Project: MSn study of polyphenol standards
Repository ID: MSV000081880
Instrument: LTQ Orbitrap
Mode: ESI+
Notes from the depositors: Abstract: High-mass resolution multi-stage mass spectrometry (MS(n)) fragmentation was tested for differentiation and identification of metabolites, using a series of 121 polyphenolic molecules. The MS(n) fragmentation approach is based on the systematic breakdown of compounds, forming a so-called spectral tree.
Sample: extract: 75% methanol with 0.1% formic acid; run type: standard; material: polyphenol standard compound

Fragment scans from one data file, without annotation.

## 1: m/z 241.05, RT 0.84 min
high [above 25% of base peak]	213.055; 222.908
mid [5-25%]	214.058

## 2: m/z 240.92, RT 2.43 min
high [above 25% of base peak]	213.055; 222.908
mid [5-25%]	240.919
low [below 5%]	214.059

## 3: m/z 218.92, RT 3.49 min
high [above 25% of base peak]	82.945
mid [5-25%]	52.057; 52.925; 59.091; 73.023; 74.949; 82.033; 90.977; 104.878; 131.877; 154.081; 157.024; 157.079; 169.134; 199.058; 200.926; 207.851; 215.269

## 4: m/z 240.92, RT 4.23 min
high [above 25% of base peak]	213.055; 222.908
mid [5-25%]	240.919
low [below 5%]	214.058

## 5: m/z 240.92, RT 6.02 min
high [above 25% of base peak]	213.055; 222.908
mid [5-25%]	240.919
low [below 5%]	214.058

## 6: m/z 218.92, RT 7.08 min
high [above 25% of base peak]	82.945
mid [5-25%]	90.977; 199.068; 200.926
low [below 5%]	57.905; 76.047; 80.948; 88.078; 107.988; 149.909; 150.932; 152.954; 157.023; 168.861; 179.197; 192.858; 194.201; 215.833

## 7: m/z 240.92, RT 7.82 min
high [above 25% of base peak]	213.055; 222.908
mid [5-25%]	240.919
low [below 5%]	214.058

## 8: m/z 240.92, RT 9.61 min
high [above 25% of base peak]	213.055; 222.908
mid [5-25%]	240.919
low [below 5%]	214.058

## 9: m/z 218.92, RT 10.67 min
high [above 25% of base peak]	82.945
mid [5-25%]	80.947; 90.977; 150.932; 154.065; 200.926
low [below 5%]	52.893; 97.902; 100.015; 109.919; 109.957; 113.093; 127.908; 130.023; 134.834; 150.958; 170.151

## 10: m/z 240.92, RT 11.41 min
high [above 25% of base peak]	213.055; 222.908
mid [5-25%]	240.919
low [below 5%]	214.058

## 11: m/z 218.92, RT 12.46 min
high [above 25% of base peak]	82.945
mid [5-25%]	90.977; 130.993; 150.933; 157.024; 199.083; 200.926
low [below 5%]	62.979; 80.948; 90.906; 92.872; 127.113; 152.861; 158.849; 185.129; 191.073

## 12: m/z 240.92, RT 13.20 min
high [above 25% of base peak]	213.055; 222.908
mid [5-25%]	240.919
low [below 5%]	214.058

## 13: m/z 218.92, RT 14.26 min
high [above 25% of base peak]	82.945
mid [5-25%]	90.977; 93.971; 149.072; 150.932; 175.996; 188.058; 200.925
low [below 5%]	57.900; 61.975; 81.885; 141.122; 142.080; 189.024; 194.990

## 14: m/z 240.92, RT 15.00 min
high [above 25% of base peak]	213.055; 222.908
mid [5-25%]	240.919
low [below 5%]	214.058

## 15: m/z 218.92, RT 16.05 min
high [above 25% of base peak]	82.945
mid [5-25%]	90.977; 104.046; 116.981; 147.001; 150.932; 158.963; 188.074; 200.926; 203.834
low [below 5%]	54.892; 96.863; 100.101; 146.956
